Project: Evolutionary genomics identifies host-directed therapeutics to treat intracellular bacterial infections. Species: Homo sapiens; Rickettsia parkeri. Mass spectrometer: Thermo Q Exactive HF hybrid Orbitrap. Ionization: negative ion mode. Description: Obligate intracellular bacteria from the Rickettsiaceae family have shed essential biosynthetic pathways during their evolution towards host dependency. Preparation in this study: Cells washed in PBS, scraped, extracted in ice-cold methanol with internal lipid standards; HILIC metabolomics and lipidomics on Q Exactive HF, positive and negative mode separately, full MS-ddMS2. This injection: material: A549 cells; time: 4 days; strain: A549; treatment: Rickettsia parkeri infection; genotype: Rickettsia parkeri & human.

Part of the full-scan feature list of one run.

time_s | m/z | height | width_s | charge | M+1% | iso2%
77 | 256.1916 | 1.7e5 | 2 | - | - | -
77 | 457.0992 | 1.6e5 | 2 | - | - | -
77 | 183.0121 | 1.5e5 | 3 | - | - | -
77 | 417.2106 | 1.3e5 | 2 | - | - | -
77 | 77.7926 | 9.5e4 | 2 | - | - | -
77 | 115.0400 | 5.2e5 | 9 | - | - | -
77 | 353.2332 | 3.7e5 | 2 | - | - | -
77 | 330.7938 | 3.6e5 | 1 | - | - | -
78 | 157.0505 | 3.8e5 | 2 | - | - | -
78 | 301.1657 | 1.8e5 | 2 | - | - | -
78 | 452.8491 | 1.2e6 | 3 | - | - | -
78 | 145.0868 | 1.1e6 | 3 | - | - | -
78 | 273.8273 | 6.2e5 | 4 | - | - | -
78 | 367.9066 | 4.7e5 | 4 | - | - | -
79 | 326.9031 | 9.7e5 | 3 | - | - | -
79 | 433.1279 | 5.7e5 | 3 | - | - | -
79 | 62.2414 | 5.1e5 | 2 | - | - | -
79 | 62.2405 | 4.7e5 | 3 | - | - | -
79 | 100.9335 | 3.7e5 | 16 | - | - | -
79 | 152.9780 | 1.2e6 | 3 | - | - | -
79 | 393.8939 | 1.1e6 | 2 | - | - | -
79 | 112.6475 | 1.0e6 | 3 | - | - | -
79 | 528.8700 | 7.0e5 | 3 | - | - | -
79 | 98.7232 | 4.1e5 | 2 | - | - | -
80 | 258.9157 | 1.4e6 | 3 | - | - | -
80 | 264.9342 | 1.1e6 | 3 | - | - | -
80 | 447.1437 | 7.4e5 | 2 | - | - | -
80 | 454.8463 | 7.1e5 | 2 | - | - | -
80 | 666.8404 | 6.4e5 | 3 | - | - | -
80 | 333.8386 | 3.9e5 | 4 | - | - | -
80 | 462.8783 | 3.4e5 | 2 | - | - | -
80 | 248.0400 | 3.4e5 | 4 | - | - | -
80 | 233.1546 | 3.3e5 | 150 | - | - | -
80 | 275.8241 | 6.4e5 | 4 | - | - | -
81 | 131.0713 | 1.3e6 | 3 | - | - | -
81 | 189.8579 | 3.1e5 | 2 | - | - | -
81 | 321.1277 | 1.0e6 | 2 | - | - | -
81 | 152.9862 | 9.0e5 | 2 | - | - | -
81 | 229.9372 | 2.0e5 | 3 | - | - | -
81 | 144.9234 | 1.7e5 | 2 | - | - | -
81 | 175.0610 | 1.3e5 | 2 | - | - | -
82 | 465.2106 | 9.3e5 | 2 | - | - | -
82 | 215.0924 | 7.6e5 | 3 | - | - | -
82 | 201.8019 | 5.3e5 | 2 | - | - | -
82 | 125.0971 | 3.6e5 | 1 | - | - | -
82 | 257.1393 | 2.9e5 | 3 | - | - | -
82 | 287.0225 | 2.8e5 | 1 | - | - | -
82 | 179.0349 | 2.2e5 | 2 | - | - | -
82 | 269.1394 | 2.1e5 | 2 | - | - | -
82 | 241.0105 | 1.6e5 | 6 | - | - | -
82 | 276.9921 | 1.5e5 | 2 | - | - | -
82 | 349.2021 | 1.4e5 | 2 | - | - | -
82 | 189.0767 | 1.3e5 | 2 | - | - | -
82 | 255.1238 | 1.3e5 | 2 | - | - | -
82 | 209.0037 | 1.3e5 | 2 | - | - | -
82 | 381.0193 | 1.1e5 | 3 | - | - | -
82 | 142.0508 | 9.9e4 | 4 | - | - | -
82 | 367.0029 | 9.4e4 | 2 | - | - | -
82 | 144.9917 | 1.2e6 | 2 | - | - | -
82 | 185.0818 | 1.1e6 | 2 | - | - | -
82 | 85.0295 | 8.6e5 | 2 | - | - | -
82 | 214.1448 | 8.0e5 | 2 | - | - | -
82 | 143.0713 | 7.1e5 | 2 | - | - | -
82 | 353.2337 | 6.9e5 | 2 | 1 | 24 | -
82 | 241.1445 | 6.3e5 | 1 | - | - | -
82 | 199.0974 | 5.7e5 | 2 | - | - | -
82 | 249.1531 | 5.7e5 | 1 | - | - | -
82 | 115.0763 | 5.4e5 | 1 | - | - | -
82 | 159.0074 | 5.2e5 | 2 | - | - | -
82 | 227.1288 | 5.1e5 | 2 | - | - | -
82 | 261.1342 | 4.7e5 | 2 | - | - | -
82 | 124.9913 | 4.7e5 | 2 | - | - | -
82 | 201.0767 | 4.5e5 | 2 | - | - | -
82 | 229.1080 | 4.2e5 | 2 | - | - | -
82 | 169.0666 | 4.2e5 | 1 | - | - | -
82 | 138.0559 | 4.1e5 | 2 | - | - | -
82 | 243.1237 | 4.1e5 | 2 | - | - | -
82 | 197.0489 | 3.8e5 | 2 | - | - | -
82 | 200.1292 | 3.8e5 | 2 | - | - | -
82 | 273.1346 | 3.4e5 | 2 | - | - | -
82 | 125.0243 | 3.2e5 | 2 | - | - | -
82 | 164.0352 | 3.1e5 | 2 | - | - | -
82 | 241.1082 | 2.9e5 | 2 | - | - | -
82 | 321.0915 | 2.9e5 | 2 | - | - | -
82 | 255.0873 | 2.7e5 | 2 | - | - | -
82 | 247.1185 | 2.7e5 | 2 | - | - | -
82 | 328.2316 | 2.5e5 | 2 | - | - | -
82 | 213.1132 | 2.5e5 | 2 | - | - | -
82 | 183.0331 | 2.5e5 | 2 | - | - | -
82 | 256.1555 | 2.4e5 | 2 | - | - | -
82 | 259.1553 | 2.4e5 | 2 | - | - | -
82 | 191.0136 | 2.3e5 | 2 | - | - | -
82 | 176.9979 | 2.2e5 | 2 | - | - | -
82 | 257.1030 | 2.2e5 | 2 | - | - | -
82 | 235.1009 | 2.2e5 | 1 | - | - | -
82 | 203.1288 | 2.2e5 | 2 | - | - | -
82 | 390.2685 | 2.1e5 | 2 | - | - | -
82 | 155.0713 | 2.1e5 | 2 | - | - | -
82 | 259.1189 | 2.0e5 | 2 | - | - | -
82 | 329.2337 | 1.8e5 | 2 | - | - | -
82 | 287.1138 | 1.8e5 | 2 | - | - | -
82 | 245.1031 | 1.8e5 | 2 | - | - | -
82 | 142.9960 | 1.8e5 | 2 | - | - | -
82 | 169.0870 | 1.8e5 | 2 | - | - | -
82 | 199.0612 | 1.8e5 | 2 | - | - | -
82 | 261.1166 | 1.7e5 | 2 | - | - | -
82 | 259.0823 | 1.6e5 | 2 | - | - | -
82 | 275.1502 | 1.6e5 | 1 | - | - | -
82 | 213.0782 | 1.6e5 | 14 | - | - | -
82 | 79.9572 | 1.6e5 | 2 | - | - | -
82 | 197.0819 | 1.6e5 | 2 | - | - | -
82 | 273.0981 | 1.5e5 | 2 | - | - | -
82 | 335.1073 | 1.5e5 | 2 | - | - | -
82 | 231.1602 | 1.5e5 | 2 | - | - | -
82 | 371.2442 | 1.5e5 | 2 | - | - | -
82 | 341.1608 | 1.4e5 | 2 | - | - | -
82 | 245.0962 | 1.4e5 | 1 | - | - | -
82 | 253.0751 | 1.4e5 | 2 | - | - | -
82 | 217.1445 | 1.4e5 | 2 | - | - | -
82 | 349.0127 | 1.4e5 | 2 | - | - | -
82 | 96.9601 | 1.4e5 | 2 | - | - | -
82 | 229.1445 | 1.3e5 | 2 | - | - | -
82 | 431.0157 | 1.2e5 | 2 | - | - | -
82 | 217.1082 | 1.2e5 | 2 | - | - | -
82 | 207.9310 | 1.2e5 | 2 | - | - | -
82 | 299.1497 | 1.2e5 | 2 | - | - | -
82 | 355.2494 | 1.2e5 | 2 | - | - | -
82 | 285.1344 | 1.1e5 | 2 | - | - | -
82 | 243.0872 | 1.1e5 | 2 | - | - | -
82 | 203.0925 | 1.1e5 | 3 | - | - | -
82 | 231.1239 | 1.0e5 | 2 | - | - | -
82 | 301.1294 | 1.0e5 | 2 | - | - | -
82 | 231.0872 | 1.0e5 | 2 | - | - | -
82 | 271.1188 | 9.9e4 | 2 | - | - | -
82 | 287.1870 | 9.6e4 | 2 | - | - | -
82 | 399.0096 | 9.5e4 | 2 | - | - | -
82 | 211.0976 | 9.4e4 | 2 | - | - | -
82 | 165.0555 | 9.3e4 | 2 | - | - | -
82 | 267.0090 | 9.1e4 | 2 | - | - | -
83 | 180.0335 | 1.3e6 | 2 | - | - | -
83 | 369.2283 | 9.2e5 | 2 | - | - | -
83 | 167.9794 | 8.8e5 | 2 | - | - | -
83 | 189.1131 | 8.3e5 | 2 | - | - | -
83 | 279.0808 | 7.2e5 | 2 | - | - | -
83 | 127.0011 | 7.2e5 | 2 | - | - | -
83 | 804.5767 | 6.5e5 | 2 | 1 | 58 | 13
83 | 145.0505 | 5.4e5 | 2 | - | - | -
83 | 172.0978 | 5.3e5 | 2 | - | - | -
83 | 502.2525 | 4.9e5 | 1 | - | - | -
83 | 333.1124 | 4.6e5 | 2 | - | - | -
83 | 269.1312 | 3.0e5 | 1 | - | - | -
83 | 185.0277 | 2.9e5 | 2 | - | - | -
83 | 141.0168 | 2.8e5 | 1 | - | - | -
83 | 371.0594 | 2.7e5 | 2 | - | - | -
83 | 388.2530 | 2.3e5 | 2 | - | - | -
83 | 82.9719 | 2.2e5 | 131 | - | - | -
83 | 447.1062 | 2.1e5 | 1 | - | - | -
83 | 71.0138 | 2.0e5 | 2 | - | - | -
83 | 201.0880 | 1.9e5 | 2 | - | - | -
83 | 297.1706 | 1.9e5 | 2 | - | - | -
83 | 291.1197 | 1.7e5 | 1 | - | - | -
83 | 376.1725 | 1.7e5 | 2 | - | - | -
83 | 830.5920 | 1.7e5 | 2 | 1 | 75 | -
83 | 245.1395 | 1.5e5 | 2 | - | - | -
83 | 332.1463 | 1.2e5 | 2 | - | - | -
83 | 233.1030 | 1.2e5 | 2 | - | - | -
83 | 385.2233 | 1.0e5 | 2 | - | - | -
83 | 169.9752 | 1.0e5 | 1 | - | - | -
83 | 790.5979 | 9.6e4 | 2 | - | - | -
83 | 463.0223 | 9.1e4 | 2 | - | - | -
83 | 776.5456 | 9.1e5 | 3 | 1 | 45 | 23
83 | 95.0251 | 6.8e5 | 2 | - | - | -
83 | 802.5615 | 4.4e5 | 2 | 1 | 51 | -
83 | 244.1375 | 3.2e5 | 2 | - | - | -
83 | 258.1532 | 2.7e5 | 2 | - | - | -
83 | 318.0467 | 2.3e5 | 2 | - | - | -
83 | 748.5150 | 1.8e5 | 3 | 1 | 36 | -
83 | 762.5656 | 1.7e5 | 3 | - | - | -
83 | 277.1040 | 1.3e5 | 2 | - | - | -
83 | 87.0200 | 1.1e5 | 1 | - | - | -
83 | 775.5337 | 1.1e5 | 3 | - | - | -
83 | 446.1216 | 1.1e5 | 2 | - | - | -
83 | 345.0915 | 9.9e4 | 2 | - | - | -
84 | 248.0800 | 3.9e5 | 3 | 2 | 28 | -
84 | 750.5291 | 2.5e5 | 4 | - | - | -
84 | 147.0641 | 2.1e5 | 2 | - | - | -
84 | 447.1346 | 2.0e5 | 3 | 1 | 29 | -
85 | 136.8630 | 6.1e5 | 3 | - | - | -
85 | 207.9185 | 2.8e5 | 6 | - | - | -
85 | 144.9432 | 1.9e5 | 17 | - | - | -
85 | 138.8601 | 1.0e5 | 3 | - | - | -
85 | 148.9187 | 9.0e4 | 13 | - | - | -
86 | 94.9950 | 6.4e5 | 6 | - | - | -
86 | 84.9512 | 6.3e5 | 3 | - | - | -
86 | 336.8588 | 5.0e5 | 7 | 1 | 11 | -
86 | 155.0349 | 1.2e5 | 4 | - | - | -
86 | 199.8868 | 1.2e5 | 6 | - | - | -
86 | 190.9789 | 9.4e4 | 5 | - | - | -
86 | 211.0182 | 9.3e4 | 6 | - | - | -
86 | 170.8708 | 1.1e6 | 7 | 1 | 3 | 73
